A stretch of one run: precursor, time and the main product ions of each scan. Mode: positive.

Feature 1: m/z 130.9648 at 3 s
84.9594	1.00
86.9725	0.08
86.9928	0.13
130.9643	0.35

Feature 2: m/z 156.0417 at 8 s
56.9664	0.13
78.9831	0.19
89.9702	0.14
93.9160	0.12
100.9328	0.08
112.0531	1.00
125.9632	0.11
128.9571	0.19
138.1239	0.15
156.0416	0.21

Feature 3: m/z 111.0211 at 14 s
83.0112	0.04
92.9502	0.09
93.0126	1.00
96.9830	0.06
111.0216	0.53

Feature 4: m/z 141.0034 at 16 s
60.9880	0.19
64.9971	0.15
78.9654	0.12
84.9575	0.11
86.9488	0.14
92.9920	0.11
95.0086	1.00
108.9461	0.17
108.9743	0.19
122.9472	0.29

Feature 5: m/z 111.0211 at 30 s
75.0004	0.07
93.0125	1.00
111.0222	0.85

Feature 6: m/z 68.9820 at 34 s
50.4612	1.00
50.4857	0.06
56.9622	0.77

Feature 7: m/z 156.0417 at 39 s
58.9585	0.32
72.9837	0.48
83.9719	0.27
91.9517	0.21
92.9923	0.50
99.9329	0.23
112.0505	1.00
119.9533	0.22
128.0667	0.14
139.0379	0.51

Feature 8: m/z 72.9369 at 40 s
51.3835	0.04
55.0542	0.32
55.9331	0.48
56.9640	0.15
58.9693	0.59
64.2875	0.05
72.9366	1.00

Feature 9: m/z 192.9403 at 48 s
56.9415	0.13
56.9634	0.17
84.9594	1.00
86.9547	0.13
100.9299	0.38
114.9693	0.13
116.9611	0.15
118.9395	0.19
174.9686	0.17
192.9412	0.17

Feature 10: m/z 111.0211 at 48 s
75.0026	0.06
92.9519	0.05
93.0122	1.00
111.0214	0.63

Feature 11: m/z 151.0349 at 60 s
56.9418	0.60
56.9652	0.08
68.9821	0.32
84.9570	0.11
86.9538	0.47
88.9678	1.00
100.9318	0.80
103.0136	0.20
104.9603	0.09
133.0231	0.11

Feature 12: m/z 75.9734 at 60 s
51.4687	1.00
51.4969	0.07
58.0653	0.87
58.1036	0.07

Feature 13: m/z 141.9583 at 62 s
96.9592	0.01
97.9692	0.26
109.9494	0.08
110.0091	0.02
113.9670	0.04
125.9634	0.03
141.9586	1.00

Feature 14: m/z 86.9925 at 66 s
55.9554	0.21
68.9811	1.00

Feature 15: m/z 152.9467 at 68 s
58.9423	0.41
72.9856	0.08
76.9514	0.16
78.9954	0.40
84.9592	1.00
88.9519	0.38
88.9824	0.08
97.9901	0.16
104.9577	0.19
116.9770	0.14

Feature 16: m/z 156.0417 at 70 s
78.0029	0.37
84.9613	0.18
92.0004	0.29
96.9722	0.11
98.9727	0.11
110.0722	0.28
112.0506	0.68
118.9596	0.14
120.0066	0.21
156.0447	1.00

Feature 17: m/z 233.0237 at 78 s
85.0268	0.47
130.9926	1.00
137.0075	0.39
138.9975	0.23
141.0107	0.19
142.9594	0.37
142.9905	0.32
143.0143	0.19
157.0018	0.27
196.9836	0.38

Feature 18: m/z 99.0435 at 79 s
56.9632	0.31
62.9623	0.12
68.9644	0.68
70.9439	0.06
71.0102	0.17
80.9724	1.00
80.9924	0.22

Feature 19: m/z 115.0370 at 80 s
68.9817	1.00
69.0284	0.04
70.0635	0.70
72.9381	0.05
72.9562	0.17
72.9826	0.08
78.9824	0.08
96.9864	0.11
97.0131	0.06
98.9857	0.06

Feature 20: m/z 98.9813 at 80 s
56.9632	0.03
57.0677	0.01
68.9665	0.02
68.9813	0.02
69.0314	0.03
70.9798	0.18
80.9900	0.10
98.9821	1.00

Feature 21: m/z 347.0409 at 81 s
131.0005	0.22
152.0211	0.21
158.9955	0.59
170.9984	0.34
191.0224	1.00
197.8920	0.15
219.0163	0.73
250.0073	0.15
254.9933	0.66
283.0074	0.13

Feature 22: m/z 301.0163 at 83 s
151.0024	0.36
157.0116	0.28
180.9734	1.00
203.0541	0.41
218.9885	0.33
236.8588	0.29
238.9304	0.33
246.9872	0.55
264.9935	0.45
282.9992	0.35

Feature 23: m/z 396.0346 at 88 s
233.9821	0.06
275.9931	0.54
276.9996	0.03
285.9394	0.03
306.0042	0.21
307.0089	0.04
373.0833	0.22
387.0728	0.07
396.0346	1.00

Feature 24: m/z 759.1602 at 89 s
261.0219	0.32
273.0255	0.41
314.9762	0.17
381.0729	0.10
397.4322	0.20
417.0471	0.93
441.0893	1.00
453.5164	0.53
495.8334	0.18
543.1151	0.20

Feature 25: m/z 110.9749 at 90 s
56.9632	0.06
82.9960	0.07
83.0074	0.05
92.9427	0.15
92.9780	0.05
93.0127	0.83
110.9757	1.00

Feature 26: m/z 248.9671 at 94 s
55.0157	0.17
126.9898	0.23
129.0032	0.70
141.0020	0.42
155.0193	0.25
156.8886	0.27
159.0094	0.22
198.9311	1.00
212.9491	0.51
230.9552	0.25

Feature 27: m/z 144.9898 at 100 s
84.9570	0.07
85.0276	0.15
88.9505	0.05
98.9868	0.06
116.9126	0.09
126.9502	0.16
126.9656	0.16
126.9880	0.12
127.0413	0.22
144.9919	1.00

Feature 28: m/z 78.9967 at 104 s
60.9868	0.40
61.0110	0.02
69.9710	0.07
76.9951	0.12
78.9969	1.00

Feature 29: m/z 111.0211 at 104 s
82.9356	0.04
82.9888	0.06
90.9956	0.04
93.0121	1.00
95.0047	0.08
101.9636	0.05
111.0213	0.53

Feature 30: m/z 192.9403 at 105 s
146.9375	0.25
146.9610	0.12
160.9818	0.20
174.8969	0.16
174.9358	0.14
174.9675	0.18
174.9997	0.18
175.0234	0.11
176.9625	0.24
192.9423	1.00

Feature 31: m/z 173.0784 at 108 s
84.9622	0.06
125.9807	0.06
136.9283	0.07
141.0034	0.22
144.9398	0.07
154.9419	0.26
154.9731	0.10
154.9975	0.14
156.9763	0.06
173.0780	1.00

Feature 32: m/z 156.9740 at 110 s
96.9366	0.05
96.9919	0.25
98.9858	0.10
100.9286	0.05
120.9555	0.12
128.9810	0.05
138.9595	0.30
139.0141	0.34
147.9671	0.06
156.9750	1.00

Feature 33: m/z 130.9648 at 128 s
68.9827	0.07
71.0498	0.11
84.9597	1.00
93.0155	0.05
102.9695	0.05
130.9647	0.49

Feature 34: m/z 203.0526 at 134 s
143.0288	0.06
152.9776	0.23
166.9611	0.11
170.9906	0.40
184.9227	0.09
184.9758	0.13
185.0056	1.00
203.0524	0.55

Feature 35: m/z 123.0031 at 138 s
68.9798	0.17
86.9929	0.09
92.9908	0.08
94.9521	0.06
95.0077	0.40
102.9674	0.08
104.9708	0.26
105.0041	0.28
113.9689	0.09
123.0012	1.00

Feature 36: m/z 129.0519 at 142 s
56.9423	1.00
56.9627	0.11
79.0131	0.14
83.0059	0.09
84.9580	0.18
85.0244	0.08
97.0040	0.19
98.0972	0.12
100.9318	0.23
100.9534	0.09

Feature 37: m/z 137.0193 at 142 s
84.9570	0.11
88.9530	0.11
92.9638	0.11
100.9293	0.16
101.0065	0.26
115.9680	0.10
118.9427	1.00
118.9792	0.11
119.0145	0.34
137.0184	0.68

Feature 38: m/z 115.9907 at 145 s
56.9646	0.08
70.0633	0.11
73.9440	0.08
84.9598	0.40
87.9226	0.19
97.9578	1.00
97.9995	0.08
101.9943	0.12
106.9631	1.00
115.9889	0.54

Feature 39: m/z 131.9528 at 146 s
73.9417	0.14
84.9569	0.17
85.9451	0.40
88.9681	0.13
92.9898	0.50
99.9333	0.29
101.9398	1.00
114.9899	0.19
115.9695	0.49
115.9908	0.25

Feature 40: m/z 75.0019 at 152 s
56.9414	0.76
62.9928	0.34
75.0024	1.00

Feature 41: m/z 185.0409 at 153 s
82.0346	0.20
84.9591	0.30
104.9561	0.14
122.9690	0.78
134.9398	0.14
136.9853	1.00
152.9804	0.38
166.9584	0.19
166.9930	0.50
167.0199	0.41

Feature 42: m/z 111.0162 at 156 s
75.0008	0.07
88.9537	0.05
93.0124	1.00

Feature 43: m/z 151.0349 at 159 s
56.9418	0.48
68.9820	0.66
76.9744	0.26
84.9593	0.17
86.9544	0.62
88.9683	0.97
100.9317	0.85
101.0083	0.24
103.0141	1.00
133.0065	0.23

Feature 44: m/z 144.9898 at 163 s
84.9612	0.22
88.9514	0.06
98.9754	0.08
100.9298	0.08
101.0112	0.15
116.9581	0.16
126.9849	0.06
127.0246	0.06
134.9581	0.09
144.9917	1.00

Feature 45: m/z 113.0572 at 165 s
56.9414	0.08
57.0691	0.10
68.9794	0.15
75.0005	0.03
84.9601	0.62
95.0074	0.30
113.0564	1.00

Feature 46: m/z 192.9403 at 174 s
84.9599	1.00
100.9313	0.14
101.0098	0.10
129.0184	0.10
129.9674	0.12
131.0078	0.09
147.0091	0.17
160.9816	0.10
174.9976	0.13
192.9382	0.14

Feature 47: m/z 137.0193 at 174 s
74.9506	0.07
80.9466	0.10
86.9531	0.07
90.9469	0.11
101.0058	0.21
118.9426	0.29
118.9874	0.37
119.0153	0.33
134.9334	0.09
137.0183	1.00

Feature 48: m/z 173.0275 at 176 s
128.9456	0.11
131.9528	0.11
136.9292	0.15
140.9503	0.14
140.9609	0.11
141.0015	0.55
144.9482	0.11
154.9399	0.33
154.9747	0.45
173.0272	1.00

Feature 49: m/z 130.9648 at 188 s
84.9598	1.00
86.9741	0.09
130.9645	0.33

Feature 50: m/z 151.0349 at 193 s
56.9424	0.63
68.9811	0.29
73.0001	0.27
86.9546	1.00
88.9680	0.37
100.9311	0.57
101.0077	0.26
103.0145	0.89
121.0026	0.43
133.0226	0.30

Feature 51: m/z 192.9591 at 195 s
108.0389	0.17
128.9632	0.32
146.9384	0.30
160.9803	0.19
161.0117	0.37
173.9316	0.25
174.9492	0.75
174.9980	0.29
175.0216	0.23
192.9601	1.00

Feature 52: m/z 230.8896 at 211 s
180.9446	0.10
184.9745	0.15
198.0043	0.09
198.9385	0.40
198.9852	1.00
205.9358	0.16
212.1661	0.15
212.9447	0.08
212.9990	0.18
230.8912	0.70

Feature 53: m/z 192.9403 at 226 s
84.9597	0.41
146.9362	0.34
146.9764	0.54
160.9614	0.25
161.0132	0.58
161.0282	0.24
164.9252	0.21
174.9953	0.42
176.9529	0.22
192.9430	1.00

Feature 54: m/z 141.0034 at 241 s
78.9657	0.20
79.0132	1.00
95.0071	0.85
96.9270	0.20
109.0227	0.33
122.9125	0.19
122.9479	0.63
122.9912	0.40
123.0008	0.24
123.0442	0.19

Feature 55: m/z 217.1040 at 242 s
152.9773	0.12
166.9572	0.18
170.9329	0.15
180.9765	0.26
181.0040	0.11
182.9148	0.12
184.9533	0.15
186.8562	0.10
198.9325	0.45
217.1042	1.00

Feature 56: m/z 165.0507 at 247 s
56.9420	0.52
68.9823	0.27
84.9607	0.10
86.9528	0.56
88.9131	0.10
88.9684	1.00
100.9320	0.55
103.0134	0.20
132.9571	0.08
133.0272	0.12

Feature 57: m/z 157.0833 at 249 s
56.9928	0.38
60.9829	0.47
94.9421	0.27
95.0102	0.51
96.9126	0.28
111.0093	0.32
120.9499	1.00
128.9676	0.22
138.9502	0.25
157.0806	0.50

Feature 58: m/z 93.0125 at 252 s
75.0025	0.11
90.9955	0.06
93.0131	1.00

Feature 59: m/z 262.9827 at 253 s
80.0497	0.53
156.8858	0.63
188.9469	0.43
198.9396	1.00
210.8877	0.62
212.9489	0.54
217.1419	0.50
226.9115	0.48
226.9772	0.45
245.0804	0.46

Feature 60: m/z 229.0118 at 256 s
182.9451	0.11
192.9400	0.14
196.9223	0.11
196.9603	0.18
196.9881	0.19
207.0728	0.25
210.9019	0.08
210.9485	0.39
211.0009	0.14
229.0105	1.00

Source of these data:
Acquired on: 6545 Q-TOF LC/MS
Study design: Bronchoalveolar lavage fluid from mice with or without induced acute respiratory distress syndrome (ARDS) was profiled by untargeted metabolomics. ARDS mice were treated with engineered extracellular vesicles carrying IL10 or IL4, compared with LPS-only and sham groups and healthy controls.
Run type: blank
Dataset: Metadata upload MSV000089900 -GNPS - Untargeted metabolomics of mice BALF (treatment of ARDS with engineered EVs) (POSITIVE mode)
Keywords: BALF, Mouse, ARDS, Extracellular vesicles
Accession: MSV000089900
